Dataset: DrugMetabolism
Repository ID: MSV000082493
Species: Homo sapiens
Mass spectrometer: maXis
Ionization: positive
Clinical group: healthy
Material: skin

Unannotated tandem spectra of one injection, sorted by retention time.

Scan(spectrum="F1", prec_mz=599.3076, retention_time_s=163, peaks=[(181.048, 10), (182.050, 2), (183.056, 1), (199.063, 1), (257.138, 1), (267.157, 1), (283.155, 1), (285.131, 5), (286.134, 1), (335.186, 1), (337.110, 5), (337.163, 1), (339.112, 1), (339.183, 1), (341.191, 1), (343.100, 3), (581.303, 1), (599.308, 100)])

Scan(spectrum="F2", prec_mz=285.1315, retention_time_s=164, peaks=[(93.065, 15), (127.035, 8), (139.071, 11), (151.067, 11), (191.997, 7), (197.011, 9), (208.814, 11), (213.047, 7), (215.105, 9), (231.134, 11), (240.190, 11), (245.070, 9), (257.110, 8), (264.878, 7), (266.152, 7), (267.162, 8), (268.014, 8), (285.131, 100)])

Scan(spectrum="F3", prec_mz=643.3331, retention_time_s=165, peaks=[(146.067, 1), (205.088, 1), (234.157, 1), (267.157, 1), (268.167, 1), (335.093, 1), (339.141, 1), (361.082, 1), (397.105, 1), (432.174, 1), (516.319, 1), (524.179, 1), (587.338, 1), (626.346, 1), (640.210, 1), (640.279, 1), (640.388, 1), (643.333, 100)])

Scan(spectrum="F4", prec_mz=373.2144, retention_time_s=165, peaks=[(89.054, 56), (116.035, 10), (117.093, 10), (133.087, 28), (144.076, 100), (149.051, 15), (166.088, 33), (177.071, 11), (177.108, 11), (188.102, 35), (191.139, 18), (192.145, 14), (209.149, 9), (221.138, 12), (242.058, 11), (355.190, 10), (371.185, 11), (373.209, 27)])

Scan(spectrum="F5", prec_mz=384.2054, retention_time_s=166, peaks=[(121.107, 2), (128.107, 2), (188.100, 2), (197.096, 2), (198.131, 2), (203.112, 2), (210.115, 2), (223.129, 2), (255.137, 2), (308.165, 2), (311.113, 2), (323.182, 2), (325.165, 2), (365.227, 2), (366.874, 2), (381.694, 3), (382.196, 5), (384.205, 100)])

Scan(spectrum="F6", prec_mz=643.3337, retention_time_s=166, peaks=[(163.105, 2), (186.793, 3), (223.111, 2), (247.137, 2), (252.122, 2), (279.124, 3), (299.193, 2), (304.040, 2), (357.709, 2), (370.236, 2), (372.724, 3), (397.124, 2), (406.998, 2), (445.941, 2), (546.660, 2), (561.818, 2), (599.286, 2), (643.334, 100)])

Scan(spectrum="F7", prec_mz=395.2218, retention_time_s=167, peaks=[(89.058, 32), (133.085, 62), (144.075, 27), (166.092, 41), (188.103, 30), (210.117, 22), (211.093, 78), (221.138, 17), (225.171, 15), (227.055, 15), (232.121, 24), (246.074, 16), (263.080, 19), (311.129, 19), (331.174, 16), (377.176, 14), (393.142, 20), (393.189, 100)])

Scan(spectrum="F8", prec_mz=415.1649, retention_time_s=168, peaks=[(89.056, 20), (133.083, 24), (144.075, 33), (166.088, 26), (177.111, 21), (188.100, 11), (199.126, 7), (210.110, 9), (227.059, 31), (228.064, 9), (245.068, 67), (263.081, 76), (264.098, 8), (267.102, 9), (324.116, 10), (413.148, 7), (413.210, 29), (415.163, 100)])

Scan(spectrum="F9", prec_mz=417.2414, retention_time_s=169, peaks=[(89.054, 74), (133.084, 94), (134.089, 14), (144.074, 37), (166.088, 63), (175.096, 12), (177.111, 32), (188.101, 36), (210.117, 22), (221.138, 22), (227.063, 18), (245.068, 52), (254.144, 14), (261.039, 16), (263.078, 61), (324.101, 15), (415.092, 21), (415.163, 100)])

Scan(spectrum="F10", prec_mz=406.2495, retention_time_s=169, peaks=[(80.050, 16), (89.055, 100), (102.066, 33), (131.068, 14), (133.084, 94), (146.092, 16), (147.032, 11), (155.096, 28), (156.097, 15), (168.106, 19), (177.108, 65), (201.115, 10), (221.139, 27), (265.154, 18), (267.090, 18), (287.085, 10), (310.096, 11), (371.229, 16)])

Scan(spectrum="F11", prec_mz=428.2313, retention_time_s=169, peaks=[(134.087, 2), (144.075, 3), (177.114, 4), (188.105, 3), (231.145, 2), (232.068, 2), (261.040, 4), (279.052, 2), (324.106, 3), (371.138, 2), (387.006, 2), (391.259, 2), (411.237, 2), (425.220, 3), (425.723, 8), (426.216, 3), (426.257, 2), (428.231, 100)])

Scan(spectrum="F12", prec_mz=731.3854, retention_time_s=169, peaks=[(137.058, 4), (177.086, 5), (201.126, 4), (227.124, 3), (249.089, 3), (286.187, 4), (345.126, 5), (395.214, 5), (512.199, 4), (541.175, 4), (544.164, 3), (545.156, 4), (587.304, 3), (725.336, 5), (728.427, 5), (729.179, 4), (729.769, 4), (731.384, 100)])

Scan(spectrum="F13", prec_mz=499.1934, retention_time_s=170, peaks=[(127.035, 10), (219.150, 8), (252.996, 7), (265.145, 8), (271.098, 9), (285.108, 8), (291.124, 11), (299.153, 9), (323.189, 8), (337.107, 9), (340.827, 8), (352.150, 8), (368.175, 8), (375.151, 8), (393.213, 8), (497.180, 33), (497.254, 15), (499.198, 100)])

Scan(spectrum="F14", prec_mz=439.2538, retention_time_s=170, peaks=[(87.038, 10), (89.054, 45), (124.078, 10), (131.071, 11), (133.084, 72), (144.075, 69), (145.045, 9), (166.089, 100), (177.111, 29), (188.101, 49), (210.115, 15), (221.138, 15), (232.134, 17), (254.142, 20), (267.121, 8), (437.173, 18), (437.215, 26), (437.260, 22)])

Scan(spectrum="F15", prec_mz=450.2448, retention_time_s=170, peaks=[(89.056, 3), (133.083, 2), (166.087, 4), (169.086, 1), (177.112, 2), (221.141, 2), (222.148, 1), (232.131, 5), (267.120, 2), (298.169, 2), (328.179, 2), (355.210, 1), (394.156, 1), (431.411, 1), (439.246, 2), (447.240, 7), (447.733, 9), (450.245, 100)])

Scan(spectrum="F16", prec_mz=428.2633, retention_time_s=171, peaks=[(89.057, 100), (102.061, 10), (124.078, 40), (133.079, 40), (146.092, 14), (155.095, 35), (177.110, 42), (195.125, 13), (221.137, 12), (227.976, 10), (233.074, 12), (258.082, 10), (309.016, 17), (313.118, 10), (377.012, 13), (384.087, 13), (385.149, 16), (426.207, 11)])

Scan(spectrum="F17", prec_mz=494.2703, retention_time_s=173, peaks=[(133.086, 3), (151.035, 6), (166.087, 3), (177.114, 2), (185.080, 2), (210.111, 2), (232.126, 2), (279.138, 3), (283.154, 4), (295.086, 3), (297.151, 3), (313.090, 2), (317.112, 1), (483.281, 2), (491.260, 9), (491.764, 10), (492.262, 5), (494.271, 100)])

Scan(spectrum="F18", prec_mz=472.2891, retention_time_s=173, peaks=[(89.056, 100), (124.079, 43), (131.069, 13), (133.084, 59), (142.089, 11), (155.096, 59), (177.114, 61), (178.112, 10), (179.122, 11), (199.124, 50), (232.146, 10), (260.100, 13), (261.084, 13), (263.128, 13), (265.152, 14), (469.276, 20), (469.746, 16), (470.276, 21)])

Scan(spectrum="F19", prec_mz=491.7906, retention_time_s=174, peaks=[(80.050, 31), (87.040, 20), (89.054, 44), (102.063, 24), (124.073, 13), (133.082, 100), (155.095, 29), (164.104, 19), (166.086, 17), (168.099, 11), (177.110, 41), (199.125, 25), (210.113, 26), (221.136, 22), (254.148, 12), (390.159, 11), (489.236, 12), (490.244, 12)])

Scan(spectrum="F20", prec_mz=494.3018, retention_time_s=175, peaks=[(87.039, 10), (89.056, 79), (102.064, 20), (124.079, 10), (131.067, 9), (133.084, 100), (146.091, 14), (155.097, 43), (168.104, 10), (177.111, 54), (221.137, 19), (233.077, 21), (247.085, 8), (283.153, 28), (479.245, 13), (491.220, 8), (491.272, 16), (492.271, 10)])

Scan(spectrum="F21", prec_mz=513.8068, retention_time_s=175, peaks=[(89.055, 80), (133.083, 30), (144.073, 27), (149.131, 31), (177.108, 32), (191.141, 27), (209.153, 48), (233.078, 99), (265.011, 47), (276.157, 27), (283.029, 37), (284.029, 25), (300.992, 100), (301.994, 33), (305.138, 40), (307.151, 37), (511.159, 27), (512.253, 66)])

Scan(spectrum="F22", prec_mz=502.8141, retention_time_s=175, peaks=[(89.054, 28), (133.084, 26), (144.072, 24), (177.111, 14), (188.103, 19), (215.023, 11), (221.137, 11), (233.079, 45), (249.048, 17), (267.052, 46), (285.064, 40), (291.124, 11), (293.132, 18), (295.050, 100), (295.153, 14), (311.084, 17), (313.058, 98), (501.262, 37)])

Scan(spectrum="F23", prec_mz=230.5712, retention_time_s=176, peaks=[(105.029, 100), (106.032, 11), (145.014, 9), (146.021, 3), (149.057, 22), (150.062, 9), (160.990, 19), (163.027, 25), (177.049, 2), (179.001, 27), (181.037, 7), (197.010, 31), (198.012, 4), (207.053, 19), (208.055, 4), (215.022, 37), (217.060, 2), (225.063, 17)])

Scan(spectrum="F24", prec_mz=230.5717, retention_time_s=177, peaks=[(95.042, 3), (105.030, 100), (106.033, 10), (145.020, 6), (149.056, 23), (150.060, 13), (160.991, 14), (161.992, 3), (163.026, 11), (165.024, 3), (178.999, 21), (181.010, 3), (181.035, 8), (197.012, 33), (207.054, 12), (215.021, 26), (216.025, 3), (225.063, 15)])

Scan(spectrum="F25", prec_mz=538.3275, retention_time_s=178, peaks=[(87.039, 15), (89.054, 67), (109.061, 14), (133.084, 100), (151.033, 23), (175.100, 16), (177.111, 70), (188.097, 17), (199.124, 30), (221.140, 58), (230.071, 26), (313.092, 15), (386.163, 12), (405.129, 13), (429.758, 17), (478.264, 13), (535.295, 40), (536.287, 13)])

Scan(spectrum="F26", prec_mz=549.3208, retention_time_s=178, peaks=[(89.057, 3), (133.084, 10), (144.076, 6), (166.088, 3), (199.121, 3), (210.117, 3), (221.091, 2), (221.132, 2), (233.081, 9), (251.164, 2), (254.144, 4), (267.161, 2), (337.104, 100), (338.110, 20), (376.998, 2), (493.219, 2), (536.247, 2), (547.287, 2)])

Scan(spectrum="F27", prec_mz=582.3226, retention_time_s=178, peaks=[(89.053, 1), (133.082, 4), (144.074, 2), (166.093, 2), (188.104, 2), (193.126, 1), (254.137, 2), (267.160, 2), (268.076, 4), (375.168, 2), (421.158, 3), (571.337, 4), (571.835, 5), (579.315, 4), (579.816, 6), (579.849, 5), (580.347, 5), (582.323, 100)])

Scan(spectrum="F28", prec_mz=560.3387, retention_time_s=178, peaks=[(89.055, 57), (124.076, 15), (133.082, 100), (155.094, 20), (177.111, 71), (179.069, 10), (190.122, 16), (199.125, 31), (265.163, 12), (349.197, 15), (351.182, 27), (351.216, 18), (525.294, 11), (557.254, 12), (557.285, 13), (557.311, 14), (557.811, 14), (558.306, 10)])

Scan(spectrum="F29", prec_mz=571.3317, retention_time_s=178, peaks=[(89.055, 81), (133.084, 100), (144.075, 83), (166.088, 54), (177.111, 47), (188.104, 59), (210.117, 55), (221.141, 25), (254.144, 24), (276.152, 25), (309.193, 15), (329.054, 15), (337.105, 40), (361.158, 30), (365.134, 72), (568.319, 19), (569.323, 17), (571.325, 21)])

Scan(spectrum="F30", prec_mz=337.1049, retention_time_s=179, peaks=[(109.099, 1), (127.085, 1), (149.093, 2), (161.092, 1), (181.049, 2), (182.085, 2), (198.132, 1), (201.007, 1), (204.130, 1), (224.103, 3), (225.037, 1), (247.090, 1), (293.141, 1), (308.142, 1), (319.151, 2), (335.112, 2), (335.182, 48), (337.105, 100)])

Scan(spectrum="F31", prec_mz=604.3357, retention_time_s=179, peaks=[(89.055, 3), (133.082, 5), (177.108, 3), (188.098, 4), (233.085, 2), (291.122, 3), (335.187, 3), (337.100, 4), (343.198, 2), (351.213, 3), (365.138, 3), (593.355, 2), (601.258, 2), (601.335, 6), (601.856, 3), (602.258, 2), (602.314, 2), (604.336, 100)])

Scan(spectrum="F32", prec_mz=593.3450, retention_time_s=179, peaks=[(89.056, 44), (133.082, 100), (144.074, 48), (166.089, 82), (177.110, 59), (210.115, 33), (221.139, 26), (232.130, 68), (254.142, 54), (277.108, 23), (285.077, 27), (299.171, 20), (337.103, 53), (351.181, 23), (589.820, 24), (590.324, 21), (591.300, 40), (593.337, 32)])

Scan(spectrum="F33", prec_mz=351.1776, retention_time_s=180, peaks=[(105.030, 6), (137.030, 5), (147.043, 6), (200.065, 5), (235.092, 45), (247.027, 5), (251.169, 5), (263.157, 7), (269.125, 5), (277.106, 7), (285.105, 5), (293.141, 9), (298.181, 6), (299.166, 5), (331.126, 5), (349.160, 16), (349.191, 23), (351.179, 100)])

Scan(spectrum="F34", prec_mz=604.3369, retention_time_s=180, peaks=[(89.056, 52), (133.083, 48), (155.097, 14), (164.101, 12), (168.112, 7), (177.111, 42), (178.117, 12), (199.127, 25), (210.118, 6), (221.136, 31), (289.141, 6), (293.167, 6), (323.148, 8), (337.108, 15), (365.138, 13), (601.317, 9), (602.327, 9), (604.337, 100)])

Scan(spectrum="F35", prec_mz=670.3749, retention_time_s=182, peaks=[(89.054, 5), (133.087, 4), (147.047, 3), (177.105, 4), (221.129, 4), (232.131, 3), (242.147, 3), (379.193, 3), (389.232, 4), (391.444, 3), (439.271, 3), (588.361, 3), (622.030, 3), (628.372, 3), (667.351, 11), (667.900, 17), (668.398, 12), (670.374, 100)])

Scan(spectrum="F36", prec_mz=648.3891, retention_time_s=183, peaks=[(89.055, 18), (105.065, 12), (133.084, 21), (169.104, 10), (177.111, 33), (199.124, 15), (221.137, 36), (266.176, 12), (271.844, 10), (335.177, 12), (336.987, 10), (337.107, 100), (338.110, 18), (351.215, 10), (365.192, 13), (495.210, 10), (543.272, 12), (645.759, 15)])

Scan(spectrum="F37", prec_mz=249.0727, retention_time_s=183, peaks=[(93.066, 44), (99.078, 35), (123.113, 40), (129.033, 32), (145.017, 47), (167.031, 39), (173.093, 42), (177.162, 32), (188.059, 40), (195.098, 40), (219.019, 39), (229.120, 49), (249.071, 100)])

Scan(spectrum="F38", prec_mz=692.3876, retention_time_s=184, peaks=[(102.066, 7), (133.084, 13), (143.104, 6), (155.100, 6), (177.111, 10), (181.048, 5), (221.137, 8), (337.108, 5), (351.180, 6), (351.209, 11), (366.203, 5), (377.157, 7), (381.227, 5), (401.186, 5), (496.229, 5), (689.374, 6), (689.916, 14), (692.389, 100)])

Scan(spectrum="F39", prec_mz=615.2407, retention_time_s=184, peaks=[(123.077, 6), (133.090, 6), (188.109, 6), (191.068, 6), (229.124, 6), (267.168, 7), (299.155, 8), (304.096, 6), (316.106, 9), (336.207, 7), (346.867, 6), (432.200, 6), (577.578, 6), (612.359, 14), (613.258, 8), (613.340, 13), (613.380, 9), (615.242, 100)])

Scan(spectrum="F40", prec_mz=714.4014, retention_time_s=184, peaks=[(89.058, 6), (133.082, 6), (133.095, 7), (229.144, 7), (251.121, 6), (325.209, 6), (330.112, 7), (367.203, 6), (412.251, 7), (529.323, 6), (532.593, 6), (539.268, 6), (607.792, 6), (661.383, 7), (703.430, 7), (711.917, 9), (712.427, 7), (714.399, 100)])

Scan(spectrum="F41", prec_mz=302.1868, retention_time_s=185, peaks=[(119.029, 9), (128.115, 9), (129.056, 11), (163.130, 12), (169.043, 8), (176.113, 10), (188.120, 9), (203.151, 7), (212.942, 9), (217.943, 10), (221.063, 7), (225.052, 8), (226.096, 8), (229.081, 10), (245.002, 9), (245.105, 11), (258.198, 100), (259.195, 10)])

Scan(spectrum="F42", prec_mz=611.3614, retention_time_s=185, peaks=[(142.081, 4), (181.052, 7), (200.125, 4), (290.181, 5), (295.127, 6), (295.161, 4), (296.108, 5), (327.080, 4), (333.105, 4), (337.099, 7), (339.166, 5), (367.226, 4), (383.036, 6), (400.116, 5), (437.210, 5), (561.669, 4), (609.322, 13), (611.364, 100)])

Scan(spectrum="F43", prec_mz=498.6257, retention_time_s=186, peaks=[(89.055, 51), (133.084, 100), (148.121, 18), (166.085, 19), (166.975, 20), (177.110, 46), (188.101, 27), (193.113, 30), (227.066, 20), (299.087, 19), (301.092, 23), (337.114, 24), (461.294, 26), (463.268, 26), (496.187, 24), (496.221, 24), (496.606, 36), (496.937, 26)])

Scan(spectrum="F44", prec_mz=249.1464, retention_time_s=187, peaks=[(123.114, 3), (129.089, 3), (134.974, 3), (147.100, 3), (149.095, 4), (151.044, 5), (161.079, 3), (163.026, 3), (167.062, 3), (179.051, 5), (186.071, 6), (196.997, 3), (205.045, 4), (209.031, 3), (215.026, 8), (216.122, 3), (228.101, 4), (249.147, 100)])

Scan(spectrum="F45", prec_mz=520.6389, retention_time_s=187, peaks=[(80.051, 11), (89.055, 100), (91.070, 11), (102.062, 26), (133.085, 77), (134.086, 20), (144.077, 20), (146.090, 33), (155.100, 11), (164.100, 11), (168.105, 16), (177.108, 42), (188.107, 11), (199.122, 25), (210.116, 15), (221.144, 13), (283.037, 11), (309.120, 11)])

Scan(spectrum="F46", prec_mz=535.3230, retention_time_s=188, peaks=[(80.050, 15), (89.055, 38), (102.064, 24), (117.087, 11), (124.079, 40), (133.084, 100), (144.074, 13), (146.093, 17), (155.097, 34), (166.087, 17), (168.104, 19), (177.111, 93), (188.101, 10), (190.121, 9), (199.127, 16), (210.119, 8), (221.138, 19), (535.319, 13)])

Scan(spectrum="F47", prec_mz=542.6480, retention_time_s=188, peaks=[(87.043, 14), (89.055, 49), (133.083, 100), (143.067, 11), (144.074, 26), (146.092, 30), (155.097, 47), (166.089, 16), (177.112, 42), (188.109, 20), (210.116, 15), (221.133, 27), (222.144, 11), (243.148, 11), (337.108, 26), (343.140, 10), (505.355, 10), (540.630, 23)])

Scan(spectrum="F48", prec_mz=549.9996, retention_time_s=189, peaks=[(80.050, 19), (89.056, 65), (102.063, 23), (124.076, 18), (133.082, 72), (134.088, 10), (155.097, 17), (168.105, 17), (177.111, 62), (210.117, 15), (221.138, 44), (233.076, 13), (254.151, 10), (327.211, 11), (337.105, 100), (338.107, 29), (546.774, 42), (547.277, 20)])

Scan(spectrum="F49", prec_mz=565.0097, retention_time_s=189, peaks=[(80.050, 21), (87.041, 11), (89.056, 58), (102.065, 32), (124.079, 39), (133.083, 100), (144.073, 10), (146.092, 27), (155.096, 51), (164.100, 14), (166.086, 20), (177.112, 55), (199.124, 13), (210.115, 16), (221.136, 15), (337.104, 57), (563.280, 11), (563.355, 9)])

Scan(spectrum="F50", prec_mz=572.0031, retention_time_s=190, peaks=[(89.056, 94), (102.064, 30), (124.077, 59), (133.081, 68), (144.070, 43), (146.092, 37), (155.096, 68), (166.088, 100), (177.113, 65), (188.099, 61), (199.124, 31), (210.116, 33), (232.128, 42), (265.171, 38), (365.141, 52), (568.784, 89), (569.287, 59), (569.981, 48)])

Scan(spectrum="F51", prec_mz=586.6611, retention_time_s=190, peaks=[(89.055, 48), (102.063, 27), (117.088, 17), (124.079, 38), (133.084, 100), (144.074, 33), (147.046, 16), (155.099, 23), (166.091, 26), (177.112, 84), (188.099, 34), (210.114, 23), (221.138, 31), (254.143, 18), (558.017, 23), (584.654, 41), (584.984, 28), (586.664, 100)])

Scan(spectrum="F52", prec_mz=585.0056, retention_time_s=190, peaks=[(80.050, 25), (89.056, 61), (124.078, 18), (133.083, 100), (134.087, 16), (144.077, 29), (145.076, 17), (146.092, 36), (155.097, 20), (166.088, 74), (177.109, 78), (188.105, 39), (210.114, 18), (221.146, 22), (254.139, 27), (265.162, 31), (579.673, 17), (583.367, 22)])

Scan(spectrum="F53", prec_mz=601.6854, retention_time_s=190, peaks=[(89.056, 56), (124.078, 20), (133.083, 100), (144.072, 28), (146.095, 20), (155.098, 20), (166.088, 51), (168.111, 14), (177.109, 66), (199.123, 26), (210.117, 21), (221.135, 16), (232.133, 18), (243.150, 23), (254.141, 20), (599.325, 39), (599.674, 22), (599.996, 19)])

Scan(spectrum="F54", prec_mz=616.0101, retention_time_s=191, peaks=[(89.057, 14), (133.084, 44), (144.075, 14), (155.097, 12), (166.088, 11), (177.111, 28), (188.102, 13), (210.120, 9), (221.136, 13), (331.955, 8), (456.006, 8), (612.317, 12), (612.817, 32), (613.325, 21), (613.818, 8), (614.008, 9), (614.345, 34), (616.010, 100)])

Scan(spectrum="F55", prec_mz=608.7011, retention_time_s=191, peaks=[(80.050, 15), (87.041, 9), (89.054, 33), (90.058, 7), (102.065, 22), (117.090, 11), (124.078, 27), (133.084, 100), (146.092, 18), (155.098, 24), (166.089, 12), (168.107, 8), (177.110, 64), (199.124, 39), (221.139, 34), (243.147, 13), (254.145, 10), (265.164, 15)])

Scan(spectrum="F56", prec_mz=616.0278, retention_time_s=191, peaks=[(89.056, 78), (102.065, 33), (133.083, 100), (144.076, 50), (155.096, 32), (166.089, 43), (177.112, 77), (188.102, 47), (199.124, 26), (210.113, 27), (221.138, 46), (232.129, 21), (265.166, 17), (612.304, 30), (612.817, 27), (613.327, 35), (614.004, 28), (614.356, 40)])

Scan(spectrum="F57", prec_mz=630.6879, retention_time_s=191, peaks=[(89.055, 36), (117.088, 10), (124.080, 10), (133.084, 51), (144.076, 19), (164.099, 9), (166.088, 34), (177.111, 28), (188.101, 32), (210.116, 13), (221.137, 21), (232.129, 23), (243.147, 8), (254.142, 17), (287.170, 14), (628.683, 9), (629.013, 15), (630.688, 100)])

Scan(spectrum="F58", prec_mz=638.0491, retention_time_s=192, peaks=[(87.040, 12), (89.055, 57), (124.077, 18), (133.084, 100), (144.075, 9), (146.090, 13), (155.097, 28), (164.099, 9), (168.106, 23), (177.109, 65), (178.110, 8), (199.125, 44), (210.118, 10), (221.138, 34), (243.152, 22), (265.158, 11), (634.834, 12), (635.330, 14)])

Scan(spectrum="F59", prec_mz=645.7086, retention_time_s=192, peaks=[(87.040, 23), (89.056, 50), (133.084, 100), (144.073, 55), (146.092, 37), (166.091, 44), (168.102, 19), (177.109, 77), (188.104, 19), (210.115, 41), (221.143, 24), (265.144, 16), (337.103, 24), (406.237, 15), (638.698, 17), (643.355, 32), (643.694, 64), (644.023, 88)])

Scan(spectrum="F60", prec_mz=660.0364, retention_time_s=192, peaks=[(87.039, 7), (89.055, 15), (124.079, 8), (133.083, 35), (144.075, 18), (155.099, 8), (166.091, 13), (177.111, 21), (188.105, 10), (232.127, 8), (298.169, 9), (656.346, 12), (656.841, 19), (657.357, 10), (657.846, 7), (658.025, 9), (658.366, 19), (660.034, 100)])

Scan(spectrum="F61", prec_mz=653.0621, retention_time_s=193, peaks=[(87.039, 25), (89.055, 51), (102.064, 14), (124.078, 34), (133.084, 100), (144.078, 19), (146.092, 28), (155.099, 54), (177.111, 99), (188.102, 22), (199.126, 28), (221.138, 50), (232.129, 17), (243.151, 30), (265.165, 18), (337.104, 64), (338.104, 23), (651.360, 14)])

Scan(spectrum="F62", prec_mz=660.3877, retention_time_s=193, peaks=[(89.054, 72), (133.083, 100), (144.074, 23), (164.097, 22), (166.092, 31), (177.114, 44), (188.101, 37), (199.120, 24), (221.141, 38), (232.127, 22), (349.207, 25), (393.221, 22), (656.853, 39), (657.335, 24), (657.848, 24), (658.024, 32), (658.356, 57), (658.715, 26)])

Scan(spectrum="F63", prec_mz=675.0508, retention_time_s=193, peaks=[(89.054, 46), (124.077, 27), (133.084, 80), (134.090, 15), (144.074, 17), (146.090, 14), (177.112, 34), (188.102, 15), (210.116, 21), (232.128, 13), (243.149, 24), (254.142, 25), (335.185, 13), (337.103, 14), (672.707, 18), (673.035, 17), (673.375, 29), (675.044, 100)])

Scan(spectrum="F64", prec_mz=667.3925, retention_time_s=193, peaks=[(80.049, 13), (87.041, 13), (89.055, 92), (117.089, 13), (124.078, 24), (131.070, 16), (133.083, 100), (146.092, 24), (155.100, 27), (177.111, 58), (188.102, 16), (199.124, 28), (210.114, 13), (221.138, 55), (243.153, 32), (254.139, 12), (265.166, 20), (351.211, 13)])

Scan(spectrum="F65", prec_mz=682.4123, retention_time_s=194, peaks=[(80.049, 18), (89.055, 42), (124.079, 18), (131.072, 11), (133.083, 100), (155.096, 33), (168.104, 11), (175.095, 16), (177.112, 53), (199.123, 13), (221.141, 48), (243.153, 11), (265.162, 20), (309.193, 11), (351.210, 15), (365.138, 36), (365.201, 13), (678.858, 13)])

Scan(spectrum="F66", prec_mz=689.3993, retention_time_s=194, peaks=[(80.048, 19), (89.054, 27), (133.084, 100), (138.057, 21), (144.075, 36), (147.064, 21), (177.092, 19), (177.109, 41), (221.134, 32), (232.131, 31), (254.139, 28), (265.169, 24), (270.805, 18), (351.237, 18), (671.682, 18), (685.548, 18), (686.066, 21), (687.716, 39)])

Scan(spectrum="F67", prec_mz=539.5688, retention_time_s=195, peaks=[(89.055, 100), (102.063, 53), (107.070, 18), (124.079, 49), (133.082, 87), (144.076, 23), (146.092, 24), (155.097, 34), (166.088, 64), (168.104, 24), (177.111, 75), (188.100, 36), (221.140, 24), (232.130, 25), (254.142, 22), (349.187, 16), (537.303, 41), (537.339, 56)])

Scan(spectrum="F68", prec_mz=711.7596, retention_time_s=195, peaks=[(89.055, 35), (124.079, 24), (133.083, 100), (144.075, 22), (146.093, 17), (155.100, 18), (161.118, 15), (166.092, 16), (168.107, 17), (177.112, 99), (188.105, 14), (199.125, 53), (221.139, 58), (232.128, 15), (243.149, 25), (254.143, 21), (265.165, 28), (419.241, 18)])

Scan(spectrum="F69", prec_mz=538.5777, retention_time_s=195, peaks=[(80.051, 17), (87.039, 46), (89.056, 99), (102.066, 31), (111.070, 24), (124.076, 40), (133.084, 100), (144.076, 21), (146.093, 23), (155.095, 24), (166.090, 42), (177.112, 66), (188.102, 35), (210.116, 27), (221.138, 29), (243.139, 20), (535.328, 25), (536.305, 19)])

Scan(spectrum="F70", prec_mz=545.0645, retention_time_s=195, peaks=[(80.050, 19), (87.038, 17), (89.056, 57), (102.062, 23), (111.071, 11), (124.078, 46), (133.083, 100), (146.093, 27), (155.097, 25), (166.089, 13), (168.106, 21), (177.111, 45), (188.101, 16), (199.125, 11), (221.138, 31), (243.151, 13), (335.178, 14), (337.103, 23)])

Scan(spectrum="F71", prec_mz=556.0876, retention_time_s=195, peaks=[(80.049, 14), (87.040, 14), (89.056, 79), (102.064, 47), (124.077, 31), (131.067, 9), (133.084, 100), (144.076, 9), (146.092, 25), (155.097, 31), (166.090, 9), (168.105, 17), (177.112, 47), (188.101, 11), (199.124, 16), (221.138, 11), (265.166, 12), (554.301, 8)])

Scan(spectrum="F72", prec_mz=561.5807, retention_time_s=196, peaks=[(80.050, 18), (89.054, 55), (102.065, 30), (124.077, 38), (133.083, 100), (144.075, 35), (146.091, 42), (155.096, 24), (166.090, 27), (168.108, 24), (175.096, 15), (177.111, 72), (188.103, 48), (190.122, 16), (199.124, 18), (210.116, 32), (221.136, 41), (337.107, 18)])

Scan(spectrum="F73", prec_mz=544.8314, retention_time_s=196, peaks=[(80.050, 38), (87.039, 10), (89.056, 52), (102.064, 44), (124.078, 29), (133.083, 100), (144.076, 10), (146.092, 30), (155.098, 30), (166.089, 12), (168.106, 14), (177.111, 67), (199.127, 13), (210.117, 10), (221.137, 21), (232.129, 21), (335.178, 15), (337.106, 52)])

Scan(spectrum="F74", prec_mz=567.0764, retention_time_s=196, peaks=[(80.050, 25), (89.056, 73), (102.065, 27), (124.078, 33), (133.084, 100), (134.088, 10), (146.092, 33), (155.096, 33), (166.091, 15), (168.108, 18), (177.111, 55), (188.103, 13), (199.123, 15), (219.115, 11), (221.140, 26), (232.127, 11), (565.312, 12), (565.367, 21)])
